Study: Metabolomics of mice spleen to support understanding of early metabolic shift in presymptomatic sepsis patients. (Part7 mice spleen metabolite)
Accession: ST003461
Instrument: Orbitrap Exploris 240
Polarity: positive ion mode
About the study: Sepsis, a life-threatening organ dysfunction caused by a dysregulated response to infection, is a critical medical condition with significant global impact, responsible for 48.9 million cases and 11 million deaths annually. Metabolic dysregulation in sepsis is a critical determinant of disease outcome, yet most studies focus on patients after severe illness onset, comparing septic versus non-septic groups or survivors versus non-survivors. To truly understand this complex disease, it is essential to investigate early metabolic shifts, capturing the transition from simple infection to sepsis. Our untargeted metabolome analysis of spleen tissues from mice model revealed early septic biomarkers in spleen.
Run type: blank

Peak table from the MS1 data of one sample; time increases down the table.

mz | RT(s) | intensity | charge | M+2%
143.082 | 42 | 2.0e4 | - | -
484.828 | 43 | 1.2e5 | - | -
282.883 | 43 | 1.1e5 | - | -
281.899 | 43 | 8.4e4 | - | -
482.835 | 43 | 7.2e4 | - | -
295.891 | 43 | 4.9e4 | - | -
521.721 | 43 | 1.9e4 | - | -
463.808 | 43 | 6.9e4 | - | -
479.853 | 46 | 3.5e4 | - | -
118.962 | 46 | 2.2e4 | - | -
381.800 | 46 | 4.5e4 | - | -
481.725 | 48 | 3.2e4 | - | -
172.008 | 48 | 2.7e4 | - | -
104.951 | 48 | 2.0e4 | - | -
483.817 | 48 | 2.0e4 | - | -
262.878 | 50 | 4.0e4 | - | -
119.086 | 50 | 2.6e4 | - | -
470.812 | 52 | 6.0e4 | - | -
318.792 | 52 | 5.7e4 | - | -
261.893 | 54 | 3.2e4 | - | -
439.785 | 54 | 2.3e4 | - | -
465.807 | 54 | 2.2e4 | - | -
170.997 | 54 | 2.1e4 | - | -
363.790 | 54 | 5.9e4 | 1 | -
252.897 | 54 | 5.4e4 | - | -
389.808 | 54 | 2.0e4 | - | -
129.139 | 55 | 6.4e4 | - | -
336.803 | 55 | 4.2e4 | - | -
136.076 | 55 | 2.2e4 | - | -
263.889 | 57 | 2.3e5 | - | -
115.963 | 58 | 1.0e5 | - | -
294.920 | 58 | 4.2e4 | - | -
294.908 | 58 | 3.3e4 | - | -
146.165 | 58 | 2.7e4 | - | -
176.972 | 59 | 2.9e5 | - | -
112.051 | 59 | 3.0e4 | - | -
124.018 | 60 | 3.0e5 | - | -
121.008 | 60 | 2.3e5 | - | -
250.956 | 60 | 1.8e5 | - | -
96.024 | 60 | 1.8e5 | - | -
